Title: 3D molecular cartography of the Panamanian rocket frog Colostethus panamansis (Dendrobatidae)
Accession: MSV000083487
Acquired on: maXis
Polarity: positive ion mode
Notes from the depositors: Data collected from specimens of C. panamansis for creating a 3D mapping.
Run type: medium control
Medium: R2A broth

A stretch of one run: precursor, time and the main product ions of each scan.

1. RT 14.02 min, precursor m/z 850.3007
167.0550 <10>
223.0624 <29>
225.0419 <15>
225.0760 <11>
285.0155 <17>
297.0885 <9>
299.0159 <13>
299.0625 <42>
300.0628 <12>
303.0106 <12>
354.9808 <11>
355.0658 <100>
356.0744 <31>
357.0639 <16>
359.0188 <30>
361.0242 <11>
371.0979 <25>
373.0759 <13>
373.1409 <13>
429.0892 <26>
430.0945 <16>
445.1154 <26>

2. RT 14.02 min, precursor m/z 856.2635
123.0390 <35>
167.0513 <33>
285.0016 <37>
287.0476 <32>
299.0290 <41>
299.0631 <71>
300.0745 <70>
301.0604 <80>
302.0612 <41>
303.0311 <36>
355.0807 <60>
356.0752 <100>
357.0370 <68>
357.0580 <76>
358.0640 <41>
359.0108 <55>
360.0016 <44>
360.9818 <39>
361.0237 <54>
373.0962 <59>
431.0974 <45>
853.6822 <33>

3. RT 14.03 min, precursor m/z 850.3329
149.0453 <8>
223.0614 <28>
225.0453 <18>
285.0133 <22>
297.0754 <8>
299.0603 <53>
300.0579 <13>
301.0508 <10>
303.0170 <10>
304.0171 <7>
355.0676 <100>
356.0656 <31>
357.0608 <17>
359.0299 <43>
360.0436 <12>
361.0276 <11>
371.0991 <34>
372.1048 <8>
373.0960 <17>
429.0876 <35>
430.0927 <9>
445.1196 <10>

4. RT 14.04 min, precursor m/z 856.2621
223.0584 <39>
225.0686 <50>
286.9800 <41>
287.1173 <34>
299.0705 <100>
300.0635 <50>
301.0504 <52>
301.0820 <42>
303.0666 <36>
305.9934 <34>
355.0197 <62>
355.0887 <80>
357.0416 <75>
357.0703 <90>
358.0668 <83>
359.0490 <54>
359.0752 <40>
361.0410 <33>
371.1225 <33>
373.0822 <88>
431.0670 <43>
853.5529 <37>

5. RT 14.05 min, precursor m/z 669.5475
101.0677 <68>
123.0685 <94>
137.0598 <87>
158.9313 <83>
158.9801 <80>
175.0362 <78>
206.8913 <91>
216.9331 <63>
226.9391 <64>
261.1409 <69>
286.9915 <81>
334.8247 <82>
351.0729 <75>
359.2612 <68>
378.9377 <70>
465.0894 <74>
468.4840 <70>
482.9819 <72>
613.5407 <68>
646.3965 <100>
666.5460 <79>
667.4086 <87>

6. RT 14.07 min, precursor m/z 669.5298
133.0048 <53>
163.1837 <73>
193.0804 <52>
200.1244 <51>
216.9243 <65>
227.2076 <100>
228.1883 <48>
236.1435 <58>
237.0674 <51>
292.6971 <49>
301.2137 <55>
337.1188 <48>
341.2144 <55>
353.1825 <69>
382.0714 <48>
395.0197 <48>
463.4258 <51>
475.1666 <48>
481.2633 <52>
646.9653 <60>
653.9057 <50>
667.4408 <62>

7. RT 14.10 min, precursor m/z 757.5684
115.0743 <49>
117.0934 <77>
150.1024 <44>
175.1191 <100>
185.0648 <52>
186.1156 <81>
200.1216 <52>
216.9283 <80>
220.9397 <51>
226.9429 <95>
276.0978 <46>
289.9875 <69>
299.0501 <79>
349.0568 <45>
352.8822 <93>
352.9216 <68>
365.1335 <51>
401.2469 <48>
417.0400 <45>
420.8900 <57>
755.4730 <62>
755.7380 <47>

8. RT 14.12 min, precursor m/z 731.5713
132.9840 <32>
133.0862 <61>
133.9843 <33>
138.0597 <34>
177.1133 <58>
177.1341 <35>
205.0249 <38>
216.9019 <100>
216.9307 <53>
218.9578 <34>
226.9267 <52>
226.9523 <34>
226.9789 <37>
251.9866 <34>
261.1767 <33>
320.2022 <34>
332.8216 <37>
340.3726 <34>
712.5828 <53>
728.3979 <37>
728.5907 <40>
729.5856 <48>

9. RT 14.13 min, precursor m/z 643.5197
110.0596 <23>
132.9870 <22>
176.0711 <25>
176.9696 <23>
177.0963 <49>
183.2194 <26>
216.9548 <23>
226.9435 <22>
253.1196 <25>
262.9454 <23>
295.1077 <33>
309.2066 <21>
365.1161 <22>
415.2102 <22>
461.0804 <21>
505.2526 <26>
561.4889 <23>
575.3223 <27>
640.3901 <24>
641.4111 <100>
641.8521 <21>
641.9124 <53>

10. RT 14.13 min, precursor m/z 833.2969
149.0434 <10>
167.0535 <22>
216.9247 <9>
221.0811 <15>
225.0428 <26>
239.0930 <54>
240.0965 <11>
241.0889 <10>
281.0554 <12>
282.0515 <8>
285.0075 <14>
299.0573 <50>
300.0596 <22>
355.0669 <100>
356.0658 <33>
357.0705 <16>
359.0316 <26>
373.0781 <10>
415.0391 <17>
418.9890 <10>
429.0849 <13>
503.1143 <8>

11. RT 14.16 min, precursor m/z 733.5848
137.0499 <8>
157.1301 <8>
158.9554 <9>
197.0587 <7>
206.8818 <8>
214.1186 <8>
216.9251 <19>
218.9037 <10>
218.9236 <9>
226.9379 <30>
227.0123 <8>
239.0180 <7>
251.0292 <10>
268.9285 <9>
311.1959 <8>
604.5878 <9>
618.0203 <9>
653.8737 <7>
673.5059 <9>
731.3623 <16>
731.5466 <100>
731.6654 <28>

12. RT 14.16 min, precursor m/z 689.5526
158.9523 <10>
167.0537 <5>
172.9973 <4>
177.1190 <4>
216.9206 <22>
217.0795 <5>
218.8936 <4>
226.9490 <31>
280.9578 <4>
282.0469 <4>
357.0364 <4>
420.8775 <7>
483.2367 <4>
619.4196 <4>
685.9717 <5>
686.3951 <4>
686.4591 <5>
686.5286 <7>
686.8086 <7>
687.2679 <4>
687.3429 <6>
687.4977 <100>

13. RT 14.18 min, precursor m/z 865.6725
158.9663 <17>
159.9668 <11>
216.9284 <36>
226.9549 <46>
248.9666 <10>
251.0290 <32>
268.9799 <15>
337.1031 <14>
352.8929 <15>
352.9329 <14>
354.8872 <19>
362.9362 <17>
386.9953 <16>
420.8900 <19>
422.8818 <15>
465.2243 <10>
507.2982 <10>
664.7244 <10>
692.8328 <10>
833.6036 <10>
860.9708 <10>
863.6121 <100>

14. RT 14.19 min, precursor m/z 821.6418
131.0114 <10>
158.9603 <11>
190.0477 <12>
200.9603 <16>
206.8834 <14>
216.9184 <43>
218.9238 <25>
226.9513 <100>
286.8823 <10>
342.8613 <11>
352.8952 <17>
354.9032 <21>
362.9266 <12>
410.8622 <16>
412.8582 <13>
420.8692 <19>
422.8897 <10>
500.9404 <10>
612.5513 <10>
615.5862 <10>
819.5226 <19>
819.5803 <50>

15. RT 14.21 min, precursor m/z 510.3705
117.0859 <84>
205.0912 <66>
210.1071 <69>
251.0133 <75>
282.3272 <69>
283.2428 <72>
304.2614 <74>
311.1465 <65>
333.1775 <100>
348.3198 <68>
366.1417 <74>
477.4357 <66>
508.4779 <72>

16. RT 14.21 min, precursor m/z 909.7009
158.9593 <9>
226.9114 <15>
226.9524 <100>
227.0039 <19>
227.9497 <6>
294.9400 <14>
362.9297 <60>
362.9916 <5>
363.9330 <3>
377.2144 <3>
430.9142 <59>
432.9185 <7>
498.9044 <29>
566.9006 <18>
567.9070 <3>
634.8814 <9>
634.9637 <3>
635.8882 <4>
702.8553 <4>
770.8940 <4>
838.2057 <4>
840.1844 <3>

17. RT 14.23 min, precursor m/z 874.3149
158.9574 <13>
226.9510 <100>
294.9348 <10>
362.9285 <41>
420.8617 <5>
430.9212 <41>
498.8408 <4>
498.8847 <7>
498.9225 <7>
566.8201 <5>
566.8747 <12>
566.9732 <5>
634.8785 <7>
702.8631 <6>
710.6757 <5>
770.7600 <5>
770.8289 <9>
770.8759 <5>
838.8349 <6>
843.6644 <6>
871.5073 <5>
872.6065 <12>

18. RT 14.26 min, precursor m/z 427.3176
107.0874 <17>
167.1090 <24>
185.1156 <19>
195.0905 <13>
270.1777 <16>
270.2024 <10>
298.0749 <10>
298.1625 <100>
298.2131 <22>
299.1755 <19>
324.3038 <11>
324.3343 <27>
336.2272 <17>
365.2380 <10>
381.2632 <14>
381.2947 <22>
382.1811 <18>
382.2285 <44>
382.2715 <35>
382.3386 <13>
383.2436 <13>
425.3325 <10>

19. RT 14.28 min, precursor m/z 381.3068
112.0796 <22>
126.0914 <34>
166.0950 <11>
178.0884 <19>
178.1281 <8>
180.1013 <13>
206.1176 <13>
225.1616 <17>
234.1131 <45>
235.1241 <13>
236.1311 <23>
263.1477 <11>
263.1872 <21>
265.1508 <8>
279.1737 <22>
291.1758 <100>
292.1799 <14>
293.1920 <14>
308.1935 <7>
336.2339 <84>
337.2237 <11>
337.2653 <7>

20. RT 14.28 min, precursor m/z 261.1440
112.0603 <71>
122.0782 <55>
135.0426 <62>
136.0834 <75>
146.0305 <57>
151.0806 <83>
177.0920 <57>
180.1134 <69>
206.1215 <52>
215.0543 <64>
235.0297 <72>
240.0168 <54>
242.9414 <59>
252.1208 <100>

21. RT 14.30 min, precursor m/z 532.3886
161.1164 <66>
177.0959 <92>
190.9189 <57>
212.0747 <68>
221.1470 <80>
222.1127 <64>
251.0175 <61>
260.1672 <78>
279.1416 <57>
324.3332 <56>
375.1962 <86>
378.2477 <58>
393.0989 <63>
395.7914 <59>
419.2357 <60>
422.2686 <75>
431.2581 <55>
447.2826 <59>
464.4104 <56>
525.2842 <90>
525.3258 <76>
529.3291 <100>

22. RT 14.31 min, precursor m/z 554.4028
115.9745 <54>
133.0738 <63>
144.1388 <77>
162.0287 <61>
165.0669 <62>
166.0886 <70>
173.0687 <57>
176.0131 <71>
176.0649 <54>
177.0918 <63>
239.1748 <64>
337.1028 <67>
377.2408 <63>
421.2240 <84>
421.2547 <58>
427.2639 <51>
499.3709 <64>
511.1538 <62>
511.2149 <57>
519.3170 <61>
533.4410 <65>
551.3636 <100>

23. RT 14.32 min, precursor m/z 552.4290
127.1477 <38>
133.0676 <100>
134.1058 <31>
153.1390 <38>
175.0785 <42>
188.0899 <71>
193.0386 <34>
214.9735 <37>
233.1766 <39>
313.1327 <36>
324.9274 <37>
325.1870 <34>
333.2018 <31>
338.2031 <33>
348.2514 <32>
355.0551 <31>
377.1992 <32>
434.2407 <44>
491.9856 <34>
525.2842 <71>
525.3427 <32>
550.6212 <38>

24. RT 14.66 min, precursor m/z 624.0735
331.9645 <2>
393.9653 <4>
413.9722 <3>
455.9845 <3>
475.9931 <4>
477.9960 <7>
540.0167 <15>
558.0189 <5>
622.0406 <100>
624.0657 <3>

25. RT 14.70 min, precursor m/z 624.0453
393.9676 <4>
413.9789 <2>
455.9955 <5>
475.9911 <4>
477.9700 <5>
477.9976 <5>
540.0058 <13>
558.0073 <4>
558.0424 <4>
622.0360 <100>
624.0437 <2>

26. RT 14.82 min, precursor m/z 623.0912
269.9376 <7>
290.9259 <9>
291.9232 <7>
331.9516 <13>
351.9446 <11>
353.9584 <8>
393.8876 <7>
393.9562 <24>
394.0172 <7>
413.9716 <11>
415.9670 <15>
455.9621 <18>
457.9732 <9>
475.9815 <22>
477.8820 <7>
477.9894 <41>
478.0895 <7>
539.9019 <14>
540.0016 <100>
540.1298 <7>
540.9952 <15>
558.0096 <35>

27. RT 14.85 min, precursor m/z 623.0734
250.9179 <6>
269.9407 <6>
289.9436 <10>
290.9317 <7>
291.9406 <9>
311.9467 <8>
331.9568 <16>
351.9651 <13>
353.9669 <7>
373.9641 <7>
393.9692 <27>
413.9799 <14>
415.9771 <18>
455.9849 <28>
457.9846 <7>
476.0072 <27>
477.9922 <51>
478.9958 <8>
539.9028 <14>
540.0106 <100>
541.0181 <19>
558.0141 <37>

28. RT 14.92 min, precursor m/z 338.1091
199.0583 <65>
209.1132 <71>
217.0170 <72>
227.1323 <62>
232.8932 <58>
241.0339 <56>
247.0289 <90>
253.1128 <98>
260.9226 <60>
268.9542 <98>
269.9066 <71>
280.8465 <60>
286.8847 <77>
308.9689 <100>
312.9171 <63>
317.8789 <70>
318.9339 <56>
319.0668 <60>
321.0605 <54>
335.1803 <68>
335.9064 <56>

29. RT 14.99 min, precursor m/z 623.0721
287.9480 <5>
289.9420 <6>
311.9488 <5>
331.9525 <13>
351.9603 <4>
353.9526 <5>
373.9643 <6>
393.9719 <26>
395.9685 <5>
413.9778 <16>
415.9736 <13>
455.9889 <25>
457.9876 <6>
475.9939 <23>
477.9889 <38>
478.9835 <5>
540.0053 <100>
541.0069 <14>
558.0154 <31>
559.0200 <7>

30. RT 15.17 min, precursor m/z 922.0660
144.0610 <23>
245.0780 <32>
285.8943 <19>
287.1716 <27>
301.1427 <100>
302.1381 <44>
321.1866 <22>
467.7648 <18>
512.6520 <23>
622.0358 <29>
645.0141 <22>
698.5021 <21>
772.6929 <20>
786.9240 <18>
790.0844 <18>
797.7471 <19>
799.6818 <23>
815.6917 <18>
852.4992 <18>
892.9344 <23>

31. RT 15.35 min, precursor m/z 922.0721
139.0293 <17>
198.1347 <16>
234.0853 <14>
249.1406 <13>
301.1425 <100>
302.1429 <36>
374.2195 <19>
440.3131 <14>
514.1147 <13>
622.0331 <42>
623.0249 <14>
629.3873 <13>
630.7618 <17>
644.0142 <13>
654.5738 <14>
710.2421 <13>
795.7016 <13>
820.6441 <13>
825.5692 <13>
830.1318 <16>
834.6884 <13>
862.5735 <14>

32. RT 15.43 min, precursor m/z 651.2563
149.0590 <5>
225.2203 <5>
332.9345 <7>
337.1058 <100>
338.1079 <10>
339.1184 <5>
418.7645 <6>
441.7477 <7>
453.9879 <7>
457.9289 <6>
515.9190 <6>
524.7868 <5>
540.0152 <5>
554.0904 <5>
554.6923 <7>
559.1875 <5>
590.0454 <6>
595.6710 <5>
602.0203 <10>
622.0176 <11>
622.0453 <11>
641.0101 <5>

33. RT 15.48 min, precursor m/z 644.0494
172.1260 <32>
173.0980 <23>
313.8973 <38>
337.1034 <28>
359.9422 <25>
399.3505 <31>
423.8567 <24>
430.7863 <34>
443.2653 <24>
455.9818 <23>
458.9585 <25>
527.6735 <24>
530.6404 <25>
540.0035 <29>
541.7960 <25>
541.8337 <27>
554.6768 <25>
562.0323 <28>
602.0184 <100>
603.0310 <44>
606.7318 <26>
622.0167 <24>

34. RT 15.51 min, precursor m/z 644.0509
132.9864 <46>
247.9480 <38>
297.0585 <40>
314.8997 <39>
320.9857 <54>
327.1562 <41>
331.9293 <35>
365.1440 <100>
374.9752 <35>
398.0383 <55>
431.9071 <49>
434.6997 <49>
469.9182 <36>
481.7635 <35>
490.7639 <42>
494.9743 <45>
519.9839 <40>
582.0066 <51>
590.6790 <43>
602.0315 <43>
622.0237 <52>
623.0640 <57>

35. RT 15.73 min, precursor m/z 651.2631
337.1065 <100>
338.1129 <15>
346.8920 <4>
350.2200 <4>
350.9144 <4>
450.1391 <5>
492.9405 <4>
510.0620 <4>
514.7991 <5>
518.7598 <4>
558.6459 <5>
602.0273 <11>
622.0273 <9>
633.6547 <5>

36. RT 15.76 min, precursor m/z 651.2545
149.0109 <4>
175.9485 <4>
203.2020 <4>
250.9314 <4>
259.9809 <5>
261.1039 <4>
300.8123 <3>
337.1027 <100>
338.1073 <14>
351.8449 <4>
383.8035 <4>
427.7785 <3>
462.7977 <4>
517.9407 <4>
555.3442 <4>
564.0892 <4>
602.0207 <8>
622.0292 <20>

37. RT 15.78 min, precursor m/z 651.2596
197.0204 <3>
336.1460 <5>
337.1025 <100>
338.1070 <23>
346.8293 <4>
355.7834 <3>
402.7331 <5>
431.8220 <3>
433.7190 <3>
446.8537 <4>
487.7443 <5>
517.7076 <4>
522.0184 <4>
536.1400 <4>
537.7200 <4>
551.7207 <3>
557.6628 <3>
569.2684 <4>
573.6277 <3>
602.0189 <10>
622.0289 <15>
622.5460 <5>

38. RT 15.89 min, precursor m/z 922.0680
140.0735 <16>
190.9591 <16>
285.0323 <21>
300.8148 <16>
301.1431 <100>
302.1449 <18>
305.2516 <19>
373.0673 <22>
450.8100 <17>
602.0118 <16>
622.0329 <24>
644.0151 <23>
673.6385 <16>
676.7901 <23>
678.6367 <19>
698.6826 <23>
830.5345 <19>
877.8859 <19>

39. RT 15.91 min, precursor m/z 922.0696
99.9593 <28>
123.1171 <24>
252.0060 <22>
257.1452 <26>
301.1398 <100>
337.1022 <38>
368.7121 <20>
449.8834 <34>
455.8075 <20>
463.0256 <34>
480.9160 <22>
520.8496 <27>
581.9958 <19>
655.7164 <20>
668.3849 <20>
690.6544 <25>
719.6874 <21>
731.8004 <23>
772.7007 <19>
824.5604 <19>
830.6625 <19>
882.7814 <20>

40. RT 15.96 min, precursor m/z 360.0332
105.0337 <39>
106.0353 <6>
149.0172 <6>
149.0603 <10>
163.0759 <100>
164.0783 <24>
179.1076 <5>
221.9060 <5>
265.8746 <7>
270.9753 <8>
274.9369 <6>
286.9862 <5>
290.9707 <6>
302.3777 <6>
306.9798 <7>
309.9982 <6>
310.8745 <11>
318.0035 <5>
325.0659 <5>
335.4144 <5>
342.9292 <8>
352.8682 <7>

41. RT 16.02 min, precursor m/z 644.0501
215.0210 <20>
341.2669 <21>
365.1365 <29>
393.9714 <23>
414.9605 <15>
432.2170 <16>
434.8811 <19>
447.7983 <16>
455.9678 <18>
464.7971 <21>
476.8599 <16>
478.7197 <19>
506.7218 <17>
534.7501 <17>
540.0278 <27>
547.6899 <18>
562.0169 <23>
599.7430 <23>
602.0201 <100>
637.9847 <16>

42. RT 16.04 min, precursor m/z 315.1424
95.0541 <6>
105.0346 <43>
106.0368 <13>
149.0592 <100>
150.0652 <26>
186.9489 <4>
203.8900 <4>
204.8374 <4>
205.1213 <4>
212.0214 <4>
220.9225 <5>
221.9216 <4>
234.8503 <4>
244.9108 <3>
247.0688 <4>
279.1360 <4>
287.8796 <4>
299.8849 <3>
305.9012 <6>

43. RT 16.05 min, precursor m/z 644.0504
289.9730 <15>
334.0076 <21>
365.1385 <39>
366.1551 <23>
397.0867 <19>
424.8044 <18>
427.9132 <15>
441.8281 <16>
457.0081 <16>
483.6938 <19>
490.7815 <20>
499.9995 <16>
500.8358 <18>
541.6782 <15>
542.9653 <15>
544.9662 <19>
560.8354 <22>
577.7443 <17>
582.0276 <34>
601.9277 <15>
602.0229 <100>
603.0254 <44>

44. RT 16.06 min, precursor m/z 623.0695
125.9916 <5>
269.9380 <5>
289.9449 <5>
329.9580 <5>
331.9540 <13>
351.9587 <8>
353.9570 <5>
373.9646 <5>
393.9690 <23>
413.9771 <14>
415.9713 <12>
455.9876 <21>
457.9861 <6>
475.9930 <23>
477.9905 <33>
478.9922 <6>
540.0058 <100>
541.0087 <14>
558.0159 <36>

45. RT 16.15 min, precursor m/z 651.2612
169.0236 <5>
337.1048 <100>
338.1078 <42>
352.9498 <4>
371.8294 <4>
382.9328 <5>
389.7959 <5>
393.0550 <5>
445.8527 <4>
454.8960 <7>
477.9843 <6>
501.8719 <7>
575.8234 <4>
584.9250 <7>
597.8634 <5>
602.0264 <10>
613.8411 <4>
622.0275 <22>
623.0471 <5>

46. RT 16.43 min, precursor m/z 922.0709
301.1452 <79>
337.1088 <25>
424.8928 <24>
483.9404 <40>
572.3536 <32>
622.0265 <100>
624.0555 <27>
644.0095 <35>
680.8264 <27>
701.6824 <29>
712.0192 <23>
726.6569 <29>
789.9895 <48>
790.0754 <23>

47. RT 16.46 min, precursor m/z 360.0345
105.0347 <30>
105.0725 <6>
106.0410 <4>
149.0576 <23>
162.0468 <4>
163.0755 <100>
164.0789 <8>
206.9872 <4>
225.0398 <4>
261.0684 <4>
268.9842 <5>
286.9836 <5>
298.0052 <5>
299.0145 <4>
308.9911 <4>
322.8968 <4>
323.1592 <5>
329.8690 <5>
334.3546 <4>

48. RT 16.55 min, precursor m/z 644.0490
149.0428 <29>
149.0620 <23>
204.9710 <31>
365.1349 <41>
398.7634 <25>
398.8649 <25>
403.7841 <23>
404.7928 <26>
459.9866 <22>
543.0357 <22>
543.9066 <25>
563.7486 <22>
602.0253 <100>

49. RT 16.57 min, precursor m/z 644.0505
125.9958 <31>
149.0576 <35>
150.0631 <31>
318.9875 <35>
365.1274 <26>
415.9621 <28>
428.3925 <28>
457.9785 <23>
495.1522 <23>
536.9489 <24>
540.9995 <32>
545.7781 <23>
548.6951 <30>
564.7698 <23>
581.6807 <23>
602.0277 <100>
603.0356 <32>
619.9514 <29>
622.0467 <24>

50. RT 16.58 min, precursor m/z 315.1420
105.0340 <53>
106.0387 <6>
140.1207 <5>
149.0586 <100>
150.0623 <12>
155.1400 <5>
214.9171 <6>
215.8732 <6>
217.9458 <5>
221.0770 <6>
224.9519 <5>
229.8668 <6>
236.9063 <12>
258.8826 <6>
273.9937 <7>
274.9819 <8>

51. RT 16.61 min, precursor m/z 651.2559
97.9797 <4>
307.2200 <5>
319.2141 <5>
337.1065 <100>
338.1114 <14>
358.9280 <4>
511.7472 <4>
574.7923 <4>
596.6971 <4>
602.0266 <6>
622.0370 <24>
642.0317 <4>

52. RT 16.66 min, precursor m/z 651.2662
149.0554 <6>
187.0423 <7>
337.1011 <100>
338.1052 <30>
338.1571 <6>
408.8464 <5>
453.7972 <7>
493.8661 <5>
504.6980 <6>
557.6927 <7>
564.7531 <6>
599.7236 <6>
602.0471 <9>
618.7644 <6>
622.0309 <48>
622.9974 <7>

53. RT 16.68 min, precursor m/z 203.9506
115.0063 <12>
135.9429 <12>
148.9374 <20>
149.0318 <19>
149.9070 <70>
149.9832 <12>
160.9928 <15>
166.9446 <54>
167.9136 <57>
167.9736 <13>
168.9243 <27>
177.9599 <13>
184.9658 <15>
185.9299 <100>
185.9631 <18>
186.9368 <30>
187.9309 <16>

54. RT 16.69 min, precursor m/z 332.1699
105.0340 <42>
106.0384 <3>
125.0663 <2>
149.0591 <100>
150.0678 <10>
204.9423 <3>
205.9710 <3>
207.0612 <2>
213.0133 <2>
266.8956 <2>
295.8155 <2>
304.8900 <2>

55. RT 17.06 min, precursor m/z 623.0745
269.9362 <5>
287.9475 <4>
289.9429 <7>
290.9297 <4>
329.9574 <5>
331.9531 <16>
333.9503 <4>
351.9593 <9>
353.9578 <6>
373.9661 <5>
393.9706 <22>
395.9673 <4>
413.9760 <14>
415.9722 <16>
455.9874 <22>
457.9843 <7>
475.9941 <22>
477.9892 <39>
540.0056 <100>
541.0082 <16>
558.0165 <34>
559.0199 <5>

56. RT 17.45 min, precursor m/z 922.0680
301.1412 <100>
385.2209 <29>
454.7098 <26>
602.0238 <31>
623.6031 <31>
632.8558 <32>
645.0093 <33>
666.9781 <26>
773.9116 <33>
789.9902 <54>
814.6667 <25>
896.5002 <25>
918.8937 <26>

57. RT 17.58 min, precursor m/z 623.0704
125.9915 <5>
289.9417 <6>
290.9258 <5>
291.9387 <4>
329.9568 <5>
331.9518 <13>
333.9503 <5>
351.9613 <9>
373.9675 <4>
393.9702 <24>
395.9651 <5>
413.9768 <15>
415.9727 <11>
455.9871 <22>
457.9803 <7>
475.9941 <22>
477.9892 <36>
478.9909 <5>
540.0059 <100>
541.0084 <12>
558.0160 <34>

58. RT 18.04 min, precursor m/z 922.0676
301.1392 <100>
302.1482 <35>
335.9622 <41>
353.8016 <31>
560.5821 <44>
622.0292 <73>
622.4093 <41>
624.0175 <40>
625.9694 <44>
676.1411 <33>
717.8235 <31>
767.7640 <35>
786.6378 <47>
877.7953 <32>

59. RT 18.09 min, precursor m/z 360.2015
104.9502 <6>
104.9839 <6>
105.0352 <83>
106.0357 <11>
135.0431 <7>
148.9781 <5>
149.0510 <7>
163.0748 <100>
164.0827 <4>
166.0182 <5>
168.9174 <5>
169.0924 <7>
172.9893 <6>
192.9685 <6>
193.1343 <6>
215.1507 <6>
226.0983 <7>
238.9903 <5>
242.9220 <5>
255.0104 <4>
266.9561 <5>
321.9880 <6>

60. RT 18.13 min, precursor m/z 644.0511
195.9080 <56>
219.0241 <56>
221.0638 <49>
257.8212 <80>
309.0703 <68>
310.1541 <54>
337.1057 <100>
365.0809 <51>
390.0964 <47>
392.9227 <70>
410.8357 <46>
415.9401 <51>
419.0950 <43>
451.8367 <47>
476.9230 <62>
485.9764 <47>
595.7592 <43>
602.0152 <50>
604.9440 <43>

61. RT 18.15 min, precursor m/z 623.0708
245.9380 <5>
269.9375 <5>
274.9314 <4>
289.9442 <8>
290.9262 <5>
291.9393 <5>
311.9478 <4>
331.9536 <14>
351.9608 <10>
353.9547 <5>
371.9690 <4>
393.9712 <23>
413.9771 <15>
415.9713 <13>
455.9867 <22>
457.9812 <8>
475.9943 <23>
477.9892 <38>
478.9888 <5>
540.0063 <100>
541.0067 <13>
558.0182 <35>

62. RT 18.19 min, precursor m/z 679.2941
180.0340 <6>
205.0369 <5>
211.0447 <7>
318.9521 <5>
337.1072 <52>
338.1033 <9>
351.1884 <5>
365.1353 <100>
366.1373 <28>
405.9669 <6>
416.0555 <5>
416.8181 <5>
476.0244 <5>
557.8025 <6>
602.0261 <5>
617.8310 <5>
622.0484 <13>

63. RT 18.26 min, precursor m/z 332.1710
105.0335 <21>
149.0595 <100>
150.0627 <11>
150.1206 <2>
151.0648 <2>
